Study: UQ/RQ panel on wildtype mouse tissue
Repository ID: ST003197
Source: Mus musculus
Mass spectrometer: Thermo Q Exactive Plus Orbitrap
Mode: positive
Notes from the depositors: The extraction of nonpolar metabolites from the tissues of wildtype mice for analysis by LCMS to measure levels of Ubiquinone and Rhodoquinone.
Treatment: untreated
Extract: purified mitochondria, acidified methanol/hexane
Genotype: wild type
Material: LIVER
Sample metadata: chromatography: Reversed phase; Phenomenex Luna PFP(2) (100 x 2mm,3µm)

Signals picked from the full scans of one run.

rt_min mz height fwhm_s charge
10.82 625.5 6.4e4 2 -
10.82 778.5 1.4e4 5 -
10.82 664.5 6.4e4 5 -
10.82 738.5 3.3e4 17 -
10.82 872.7 1.9e4 3 -
10.82 605.5 1.8e4 5 -
10.82 649.5 1.8e4 6 -
10.82 761.6 1.8e4 2 -
10.82 784.6 1.3e4 5 -
10.82 610.2 3.0e4 4 -
10.84 625.5 6.4e4 1 -
10.85 690.5 3.1e4 19 -
10.85 611.2 1.9e4 15 -
10.85 625.5 6.4e4 1 1
10.85 816.6 1.3e4 12 -
10.86 760.6 3.4e4 2 1
10.87 610.2 3.4e4 2 -
10.87 872.7 2.0e4 3 -
10.87 663.5 1.0e5 2 1
10.89 625.5 6.3e4 2 -
10.89 760.6 3.5e4 1 -
10.90 663.5 9.5e4 1 -
10.90 644.5 1.4e4 49 1
10.90 760.6 3.4e4 1 -
10.91 605.5 1.5e4 1 -
10.91 610.2 2.9e4 5 1
10.92 612.2 1.5e4 1 -
10.92 872.7 1.7e4 1 -
10.92 663.5 1.0e5 2 -
10.93 664.5 6.6e4 2 -
10.93 605.5 1.6e4 3 -
10.93 628.5 1.3e4 3 -
10.94 600.5 1.8e4 18 -
10.94 760.6 3.4e4 1 1
10.94 763.5 1.9e4 2 -
10.94 761.6 1.7e4 1 -
10.95 836.5 1.5e4 2 -
10.95 816.6 1.4e4 10 1
10.96 762.5 4.0e4 15 -
10.96 611.2 1.7e4 1 -
10.97 820.4 3.0e4 10 -
10.97 872.7 1.7e4 3 -
10.97 761.6 1.5e4 2 -
10.97 846.5 1.3e4 7 -
10.98 663.5 9.8e4 2 1
10.98 772.4 1.6e4 7 -
10.98 603.5 1.4e4 1 1
10.98 825.5 1.3e4 9 -
10.99 625.5 5.3e4 2 -
10.99 773.4 1.3e4 9 -
10.99 798.4 1.9e4 7 -
10.99 603.5 1.4e4 3 -
11.00 822.5 4.3e4 9 1
11.00 824.5 2.6e4 9 -
11.00 821.4 1.7e4 11 -
11.00 760.6 3.2e4 1 -
11.00 796.4 2.6e4 7 1
11.00 605.5 1.6e4 3 -
11.01 663.5 9.9e4 1 1
11.02 625.5 5.4e4 1 -
11.02 760.6 3.5e4 1 -
11.02 605.5 1.4e4 1 -
11.04 743.5 6.2e4 15 -
11.04 605.5 1.7e4 1 -
11.04 664.5 6.6e4 2 -
11.04 872.7 1.8e4 4 -
11.04 760.6 3.2e4 1 -
11.04 626.5 2.5e4 1 -
11.05 605.5 1.9e4 1 -
11.05 744.5 2.2e4 8 -
11.05 760.6 3.5e4 3 -
11.06 738.5 3.1e4 10 -
11.06 663.5 9.7e4 3 -
11.06 626.5 2.5e4 4 -
11.07 625.5 5.2e4 2 -
11.07 761.6 1.8e4 1 -
11.07 872.7 1.6e4 1 -
11.08 664.5 6.4e4 3 -
11.09 763.5 1.8e4 14 -
11.09 612.2 1.5e4 19 -
11.09 625.5 5.0e4 1 -
11.09 761.6 1.4e4 1 -
11.10 758.6 2.6e4 10 -
11.10 605.5 1.7e4 1 -
11.10 603.5 1.4e4 1 -
11.11 872.7 1.7e4 1 -
11.11 605.5 1.6e4 1 1
11.11 625.5 5.0e4 1 -
11.11 761.6 1.7e4 1 -
11.12 872.7 1.6e4 1 -
11.12 836.5 1.8e4 14 -
11.12 605.5 1.5e4 1 -
11.12 603.5 1.5e4 1 -
11.13 738.5 3.7e4 6 -
11.14 625.5 4.9e4 1 -
11.14 760.6 3.6e4 3 -
11.14 761.6 1.8e4 2 -
11.14 605.5 1.6e4 2 -
11.15 774.5 1.5e4 7 -
11.16 623.5 2.5e4 3 -
11.16 625.5 4.9e4 2 -
11.18 872.7 1.8e4 3 -
11.18 603.5 1.4e4 1 -
11.18 605.5 1.9e4 2 -
11.19 718.5 6.3e4 15 -
11.19 760.6 2.9e4 1 1
11.19 804.5 1.5e4 12 -
11.19 625.5 5.0e4 3 -
11.20 763.5 1.5e4 8 -
11.20 760.6 3.4e4 1 -
11.21 872.7 1.8e4 2 -
11.21 760.6 3.5e4 2 -
11.21 605.5 1.7e4 1 -
11.22 664.5 6.8e4 2 -
11.22 750.5 1.4e4 14 -
11.22 784.6 1.3e4 9 -
11.22 761.6 1.8e4 2 -
11.23 611.2 1.9e4 18 -
11.23 836.5 1.5e4 1 -
11.23 605.5 1.6e4 1 -
11.23 623.5 1.8e4 3 -
11.24 761.6 1.8e4 1 -
11.24 761.6 1.7e4 1 -
11.25 605.5 1.6e4 1 1
11.25 626.5 2.4e4 6 -
11.25 762.5 3.1e4 15 -
11.25 680.5 2.8e4 32 -
11.25 603.5 1.6e4 4 -
11.25 761.6 1.5e4 1 -
11.26 718.5 6.6e4 4 -
11.26 664.5 6.9e4 11 -
11.26 872.7 1.7e4 3 -
11.27 605.5 1.8e4 1 -
11.27 760.6 3.6e4 3 1
11.27 836.5 1.9e4 12 -
11.28 625.5 4.8e4 2 1
11.28 663.5 9.9e4 2 -
11.29 626.5 2.1e4 1 -
11.29 761.6 1.7e4 1 -
11.30 605.5 1.7e4 2 1
11.30 603.5 1.6e4 3 1
11.31 625.5 4.6e4 1 -
11.31 663.5 1.0e5 1 -
11.31 605.5 1.6e4 1 -
11.32 605.5 1.7e4 2 -
11.32 745.6 1.4e4 6 -
11.33 663.5 9.9e4 1 -
11.33 760.6 3.6e4 1 -
11.33 625.5 4.6e4 2 1
11.34 603.5 1.4e4 1 -
11.34 663.5 9.7e4 1 -
11.35 718.5 5.9e4 2 -
11.35 603.5 1.4e4 1 1
11.36 601.5 3.6e4 16 -
11.36 760.6 4.2e4 3 1
11.37 603.5 1.5e4 1 -
11.37 791.5 8.0e4 2 -
11.37 761.6 2.0e4 1 -
11.37 602.5 1.7e4 12 -
11.38 625.5 5.2e4 2 -
11.38 603.5 1.8e4 3 -
11.38 625.5 4.3e4 0 -
11.39 605.5 1.7e4 1 -
11.39 625.5 4.3e4 3 -
11.41 605.5 1.5e4 2 1
11.42 761.6 1.6e4 1 -
11.42 768.5 1.0e5 1 -
11.43 760.6 3.7e4 3 1
11.43 626.5 2.4e4 4 -
11.44 663.5 1.0e5 0 -
11.44 836.5 1.7e4 2 -
11.45 625.5 4.1e4 2 -
11.47 760.6 3.7e4 2 -
11.48 625.5 3.8e4 1 -
11.48 603.5 1.6e4 1 -
